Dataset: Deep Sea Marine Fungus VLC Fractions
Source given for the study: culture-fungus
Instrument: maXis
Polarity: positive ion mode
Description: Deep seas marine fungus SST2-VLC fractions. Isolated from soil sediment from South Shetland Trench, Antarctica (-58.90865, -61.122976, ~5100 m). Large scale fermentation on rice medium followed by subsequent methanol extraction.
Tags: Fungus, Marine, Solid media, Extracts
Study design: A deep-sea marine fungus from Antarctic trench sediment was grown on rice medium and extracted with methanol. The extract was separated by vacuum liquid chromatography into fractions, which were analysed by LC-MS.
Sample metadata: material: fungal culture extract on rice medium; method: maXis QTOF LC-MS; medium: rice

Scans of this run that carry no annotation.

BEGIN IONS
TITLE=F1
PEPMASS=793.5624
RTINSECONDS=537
120.987 8
133.086 5
177.111 5
627.463 6
771.583 7
788.607 55
789.610 52
790.613 17
793.562 999
END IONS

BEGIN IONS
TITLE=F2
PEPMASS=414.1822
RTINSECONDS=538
105.069 78
106.073 21
108.044 14
114.054 6
120.987 27
158.962 7
166.074 5
181.064 6
182.096 5
273.029 9
273.113 21
274.120 42
275.125 36
288.137 55
289.143 99
290.148 45
301.138 8
301.995 7
309.110 7
350.303 5
357.202 439
358.206 35
363.191 7
373.251 8
402.206 10
411.215 6
414.182 999
END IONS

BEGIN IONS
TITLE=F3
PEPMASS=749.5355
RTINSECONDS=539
120.986 5
133.086 6
357.203 8
414.181 19
415.185 7
583.440 5
728.558 6
744.581 33
745.584 40
746.587 10
749.536 999
END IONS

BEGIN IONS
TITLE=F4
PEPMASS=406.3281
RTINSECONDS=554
105.069 10
120.987 25
129.988 12
136.961 9
149.023 8
158.963 13
167.992 6
184.888 9
222.911 14
224.908 9
236.163 7
250.177 10
284.293 8
320.150 9
339.158 6
348.288 8
360.323 562
361.326 112
362.330 19
363.267 9
406.328 999
END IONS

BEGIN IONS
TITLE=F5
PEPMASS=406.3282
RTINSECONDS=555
105.069 6
120.986 21
129.988 12
135.002 7
136.961 8
158.963 12
167.992 7
222.912 9
242.210 6
250.177 13
339.156 7
360.323 545
361.326 109
362.328 13
406.328 999
END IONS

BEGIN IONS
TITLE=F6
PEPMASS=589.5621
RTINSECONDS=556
120.987 111
184.888 21
256.962 27
286.973 31
301.140 71
302.144 57
303.146 13
306.276 999
307.279 161
316.982 38
424.339 18
426.258 39
427.262 10
584.882 26
585.382 31
587.408 16
END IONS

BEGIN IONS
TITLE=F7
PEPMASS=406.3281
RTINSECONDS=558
120.987 31
129.987 19
132.987 11
135.003 12
158.963 12
167.994 11
195.124 8
200.863 6
222.911 29
250.177 15
266.174 6
286.123 9
288.137 6
320.148 8
360.323 519
361.326 139
362.329 18
363.269 9
363.333 6
403.256 6
403.281 5
403.360 8
406.328 999
END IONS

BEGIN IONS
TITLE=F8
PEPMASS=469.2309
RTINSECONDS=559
107.968 15
120.986 83
129.987 46
135.004 15
136.958 16
158.964 70
197.976 14
265.961 18
302.245 999
303.248 138
304.252 32
391.222 36
392.227 16
406.333 13
409.230 17
413.265 13
417.276 27
432.299 125
433.304 60
465.238 14
465.297 30
465.355 48
466.317 74
466.440 104
466.820 36
467.331 22
467.440 17
469.230 224
END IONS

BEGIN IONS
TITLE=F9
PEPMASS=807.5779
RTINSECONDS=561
120.987 64
128.953 8
133.084 8
136.960 10
158.963 7
161.118 6
184.890 10
218.985 5
256.960 8
274.902 9
282.890 7
286.974 13
316.982 11
437.202 7
532.224 5
588.312 5
602.329 11
714.249 6
785.598 7
786.601 5
787.603 5
802.624 52
803.626 46
804.629 20
805.477 6
805.557 6
807.578 999
END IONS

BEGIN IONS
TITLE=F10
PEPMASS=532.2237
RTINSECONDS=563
111.116 71
120.987 796
135.002 53
184.888 121
226.951 67
256.962 347
272.197 91
294.211 65
294.713 53
333.189 105
358.308 999
359.311 332
360.321 255
361.325 72
376.318 82
377.215 150
404.312 76
413.280 61
469.330 84
528.454 94
529.252 65
529.370 274
529.406 617
529.456 65
530.372 76
530.409 281
530.470 250
532.224 546
END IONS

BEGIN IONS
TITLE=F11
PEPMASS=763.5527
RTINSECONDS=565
120.986 80
133.085 9
135.002 7
256.961 9
274.906 9
286.972 23
316.982 10
354.958 7
422.948 6
437.202 5
490.933 7
558.923 6
598.455 6
758.598 22
759.599 31
760.604 13
761.535 6
763.552 999
END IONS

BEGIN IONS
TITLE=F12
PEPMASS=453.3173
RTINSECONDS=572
120.987 185
127.111 29
129.987 8
173.080 7
177.111 8
184.888 27
218.985 18
242.847 16
252.877 11
256.962 37
286.971 21
301.140 22
316.981 31
329.170 36
357.200 9
385.234 535
386.238 93
387.246 9
392.233 11
413.264 20
449.296 8
449.316 11
449.386 7
450.316 12
450.411 14
451.288 11
451.317 13
453.317 999
END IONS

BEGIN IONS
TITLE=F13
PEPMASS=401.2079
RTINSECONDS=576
129.987 165
175.015 145
197.973 43
222.909 59
241.077 46
243.095 62
245.019 774
246.023 65
273.109 99
284.294 46
299.158 112
301.143 46
310.310 91
311.311 52
330.121 84
355.303 43
357.204 47
397.291 50
397.332 63
398.240 54
398.296 188
398.339 577
399.213 999
399.249 46
399.268 168
399.307 254
399.344 254
401.209 397
END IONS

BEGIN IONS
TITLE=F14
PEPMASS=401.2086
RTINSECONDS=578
120.987 22
129.070 20
129.987 120
149.023 21
158.963 19
175.015 22
219.173 22
245.020 168
246.021 27
265.963 24
273.110 29
283.265 22
299.156 32
301.141 30
310.309 24
385.236 26
397.290 57
397.327 496
398.237 38
398.295 59
398.332 999
398.374 19
399.214 222
399.245 22
399.268 49
399.307 82
399.338 108
401.209 143
END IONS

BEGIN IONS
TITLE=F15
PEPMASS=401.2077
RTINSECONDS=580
120.987 68
129.988 153
158.963 74
175.014 25
197.974 49
219.174 40
222.911 44
226.951 28
245.020 89
246.022 34
247.016 30
273.109 29
283.264 36
299.154 33
357.204 63
397.238 23
397.289 23
397.328 636
398.238 100
398.295 54
398.332 999
399.180 22
399.214 245
399.244 28
399.269 77
399.306 112
399.337 165
401.209 153
END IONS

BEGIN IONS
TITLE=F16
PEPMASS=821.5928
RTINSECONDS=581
117.091 5
120.987 37
184.887 10
256.963 6
286.973 7
294.936 6
385.235 7
800.614 6
816.638 51
817.640 41
818.644 12
819.577 29
821.593 999
END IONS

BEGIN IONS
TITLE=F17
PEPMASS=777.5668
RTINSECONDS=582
120.987 12
385.234 6
539.413 6
772.613 27
773.615 29
774.619 8
775.552 16
777.567 999
END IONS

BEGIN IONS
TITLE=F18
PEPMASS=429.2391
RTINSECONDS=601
120.987 211
158.964 999
165.048 32
184.888 53
226.951 995
227.954 45
241.080 100
242.087 82
245.019 118
294.938 141
298.148 43
310.309 39
311.293 34
312.297 41
315.119 34
354.334 127
355.339 84
385.234 268
386.238 67
389.282 55
425.285 47
426.323 32
426.372 42
427.208 74
427.245 109
427.302 115
427.336 81
429.239 429
END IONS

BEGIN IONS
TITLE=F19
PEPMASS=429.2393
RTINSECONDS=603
105.068 30
109.100 32
120.987 330
158.964 999
226.951 867
227.954 35
241.079 36
242.087 31
245.021 80
282.886 38
294.939 95
295.971 43
309.277 32
311.294 39
354.336 43
385.234 290
386.237 82
386.335 47
391.300 58
425.322 44
426.295 38
426.321 37
426.372 32
427.210 42
427.243 85
427.301 151
427.338 56
429.239 255
END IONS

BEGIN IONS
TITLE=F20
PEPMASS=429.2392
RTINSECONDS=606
107.085 22
109.102 26
120.987 240
136.961 22
158.963 992
184.888 61
226.951 999
282.886 26
294.938 100
295.973 54
301.140 32
311.292 42
312.296 23
354.339 30
385.234 252
386.238 77
386.341 25
391.301 35
425.280 46
425.324 70
426.219 26
426.284 28
426.374 29
427.208 42
427.244 87
427.301 229
427.337 60
429.240 256
END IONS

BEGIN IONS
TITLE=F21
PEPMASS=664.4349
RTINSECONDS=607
117.092 20
120.987 641
133.086 109
158.965 61
177.113 44
184.888 67
188.101 24
226.952 33
256.962 202
257.964 22
276.154 33
286.972 51
294.937 24
295.970 22
324.948 41
336.256 32
358.267 24
380.283 20
392.936 88
460.923 70
653.440 27
653.944 42
660.508 48
661.466 59
661.506 24
661.956 208
662.460 149
664.435 999
END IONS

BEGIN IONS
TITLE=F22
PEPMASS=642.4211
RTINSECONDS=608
113.130 15
120.987 124
133.086 94
135.002 15
136.961 26
158.964 16
166.090 17
177.112 32
184.888 34
188.103 29
256.960 51
283.263 45
286.972 32
336.256 20
358.267 24
413.265 36
505.288 21
623.505 16
631.431 52
631.934 34
632.431 22
638.388 16
639.513 28
639.945 96
640.446 69
640.532 40
640.585 44
642.422 999
END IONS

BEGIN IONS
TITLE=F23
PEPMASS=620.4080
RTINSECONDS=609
105.033 19
120.986 56
133.085 63
158.964 16
166.088 26
184.888 18
226.950 41
267.940 20
286.974 16
287.947 16
290.927 18
311.945 17
331.951 27
351.958 23
413.266 288
413.974 18
414.269 80
421.238 17
455.984 19
483.279 25
540.004 23
609.420 25
609.917 22
615.880 22
617.434 37
617.931 70
618.433 71
620.409 999
END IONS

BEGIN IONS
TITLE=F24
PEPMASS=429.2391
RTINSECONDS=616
95.085 17
120.987 88
149.024 24
158.964 803
159.967 29
167.993 78
226.951 999
227.955 39
294.939 79
295.090 22
295.972 19
301.141 48
309.279 38
362.926 26
383.335 24
385.234 80
386.239 18
415.145 21
425.265 31
425.323 137
425.358 42
426.268 32
426.328 52
426.372 31
427.244 862
427.300 345
427.333 54
429.240 221
END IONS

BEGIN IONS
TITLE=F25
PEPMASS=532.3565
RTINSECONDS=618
120.987 999
140.069 39
142.969 23
158.964 84
166.090 31
184.888 59
188.974 24
226.951 172
256.962 741
257.965 42
280.262 40
282.888 22
286.972 35
295.973 23
324.949 57
350.875 22
413.268 31
414.268 26
528.396 41
528.457 48
528.542 32
529.250 73
529.372 127
529.405 35
529.456 67
530.377 51
530.471 198
532.357 608
END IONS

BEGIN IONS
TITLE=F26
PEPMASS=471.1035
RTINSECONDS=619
116.052 282
120.987 21
128.142 46
129.987 85
135.003 15
158.964 22
172.115 171
173.118 26
197.975 28
226.951 20
265.962 96
286.036 16
413.265 420
414.267 108
427.281 28
427.297 24
428.305 18
429.317 26
430.318 18
467.317 20
467.370 20
467.442 15
468.362 17
468.442 27
469.311 28
469.347 68
469.385 255
471.104 999
END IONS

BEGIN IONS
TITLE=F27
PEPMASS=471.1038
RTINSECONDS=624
116.052 425
117.055 21
118.048 10
120.987 21
128.143 76
129.146 10
129.987 23
135.002 8
158.964 9
172.115 373
173.118 32
174.111 11
204.087 8
226.951 7
265.962 18
268.024 17
270.023 7
286.036 34
288.033 16
301.140 9
395.158 15
413.265 73
414.270 15
427.281 49
428.284 13
469.351 8
469.385 97
471.104 999
END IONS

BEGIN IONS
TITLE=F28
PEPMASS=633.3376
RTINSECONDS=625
120.987 58
121.028 6
149.023 207
150.026 21
158.963 35
226.951 62
256.962 17
273.109 9
286.972 10
294.938 23
295.972 9
301.139 5
316.984 6
355.186 11
356.190 6
362.926 29
383.220 10
430.913 16
431.947 5
498.899 5
631.443 7
633.338 999
END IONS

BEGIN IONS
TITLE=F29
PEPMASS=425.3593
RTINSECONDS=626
120.987 123
218.919 6
218.984 14
256.961 7
273.110 10
286.972 28
301.140 31
302.144 6
329.173 9
385.233 13
421.328 9
422.331 19
423.341 8
425.359 999
END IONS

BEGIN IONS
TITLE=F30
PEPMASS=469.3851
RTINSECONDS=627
116.053 119
117.055 10
120.987 25
128.143 20
129.987 45
158.963 10
172.115 109
173.119 8
197.975 8
226.950 8
265.961 32
268.024 6
286.036 7
288.031 7
333.950 6
339.229 10
413.265 23
427.281 95
428.284 26
429.316 6
465.370 28
466.318 7
466.372 26
466.438 9
467.330 5
467.371 12
469.385 999
END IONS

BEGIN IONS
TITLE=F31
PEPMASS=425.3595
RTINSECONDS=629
120.987 305
121.990 10
158.963 9
171.006 10
184.890 8
188.974 10
218.918 6
218.985 22
226.952 7
256.961 10
273.109 7
286.972 66
287.975 6
301.140 44
302.142 5
329.172 12
365.337 7
385.234 34
386.237 11
421.328 34
422.331 60
423.336 24
425.359 999
END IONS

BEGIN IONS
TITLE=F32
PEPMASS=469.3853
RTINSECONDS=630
116.052 140
120.986 55
128.143 12
129.987 75
132.986 10
135.002 10
136.960 20
158.963 26
172.115 107
173.118 11
197.975 15
226.950 27
265.961 87
286.035 12
286.971 12
339.228 31
413.265 35
427.280 123
428.284 29
429.314 23
465.369 34
466.320 14
466.373 16
466.438 16
467.325 12
467.371 23
467.448 13
469.385 999
END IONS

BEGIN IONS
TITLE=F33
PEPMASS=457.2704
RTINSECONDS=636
120.987 999
129.988 49
136.960 25
158.963 29
184.888 45
188.974 45
218.985 38
226.952 65
252.873 25
255.932 22
256.962 531
286.974 28
324.949 23
379.260 39
397.269 22
413.265 324
414.269 83
439.222 28
453.261 33
453.317 63
453.347 37
454.288 28
454.314 33
455.187 96
455.276 75
455.314 179
455.332 196
457.272 226
END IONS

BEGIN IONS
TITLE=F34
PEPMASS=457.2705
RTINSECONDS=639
120.987 399
149.133 27
165.046 45
185.131 22
199.180 27
216.921 27
217.190 28
256.961 310
301.141 52
323.121 31
329.171 27
345.216 40
413.264 103
414.270 46
417.315 65
419.325 37
439.222 29
440.231 25
453.314 73
453.352 55
453.389 32
453.424 33
454.314 26
454.346 41
454.436 72
455.187 64
455.275 999
455.333 212
END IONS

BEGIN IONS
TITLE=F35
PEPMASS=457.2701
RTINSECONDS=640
95.085 17
120.966 23
120.987 119
129.987 19
135.116 14
165.050 24
217.192 13
233.092 23
256.961 85
301.140 24
302.152 14
323.123 56
324.129 19
329.169 30
329.209 16
345.215 95
413.265 59
414.271 16
419.340 13
453.210 16
453.319 20
453.357 39
453.408 19
454.292 19
454.357 18
454.440 25
455.275 999
455.332 124
END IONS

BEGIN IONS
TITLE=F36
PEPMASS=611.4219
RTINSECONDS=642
115.112 77
117.090 24
120.987 37
135.004 13
173.154 58
174.156 16
175.131 14
231.192 14
256.966 24
267.099 13
269.075 11
272.936 24
330.122 12
330.236 12
330.740 11
334.211 11
389.250 16
441.296 18
608.370 20
608.514 11
608.944 19
609.373 14
611.422 999
END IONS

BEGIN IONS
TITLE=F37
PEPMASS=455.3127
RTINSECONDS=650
105.069 17
120.987 372
121.990 31
197.974 22
216.922 18
218.984 39
256.960 32
286.971 57
301.140 149
302.145 33
316.984 66
320.860 19
329.171 173
330.176 26
345.200 22
413.264 197
414.268 50
451.295 18
451.321 20
451.412 31
452.312 27
452.337 21
452.424 77
453.319 64
453.353 147
453.409 18
453.427 31
455.312 999
END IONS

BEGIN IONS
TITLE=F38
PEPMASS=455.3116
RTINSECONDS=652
120.987 451
136.959 18
158.964 26
165.048 11
171.004 12
184.979 13
218.985 71
248.928 20
256.962 23
286.972 65
301.141 80
316.983 65
317.987 18
327.153 12
329.173 94
330.177 12
407.332 12
409.349 23
413.265 157
414.269 65
451.416 13
452.300 32
452.340 13
452.425 66
453.319 76
453.355 72
453.426 17
455.312 999
END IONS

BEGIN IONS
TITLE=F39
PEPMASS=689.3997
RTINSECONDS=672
120.987 149
129.987 8
135.003 8
136.961 20
149.023 178
150.026 14
158.964 35
174.937 8
218.985 7
226.951 37
256.962 25
282.886 7
286.972 35
301.140 15
316.981 8
329.171 8
352.896 17
362.926 8
383.217 10
411.248 18
420.884 16
422.947 8
430.914 14
490.935 10
685.431 20
686.434 13
687.537 33
689.400 999
END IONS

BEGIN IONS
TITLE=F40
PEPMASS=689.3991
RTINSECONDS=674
120.987 176
121.027 11
135.003 8
136.961 10
149.023 157
150.027 13
158.963 12
171.004 19
184.889 24
218.985 7
226.950 23
242.926 8
256.963 23
286.972 48
301.140 14
316.983 21
329.172 12
352.897 10
383.218 14
422.944 8
437.202 8
469.329 9
482.970 8
617.509 12
685.434 18
686.434 10
687.536 30
689.400 999
END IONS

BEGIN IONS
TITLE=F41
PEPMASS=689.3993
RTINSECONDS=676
120.987 217
140.067 9
142.968 19
149.023 213
150.026 23
156.947 10
158.964 30
184.889 30
226.951 19
256.961 35
274.903 12
286.971 62
301.139 28
316.983 19
329.170 13
372.901 11
383.219 11
411.247 16
413.266 9
437.201 10
469.327 21
486.844 10
550.956 9
640.938 10
685.435 18
686.432 10
687.536 40
689.400 999
END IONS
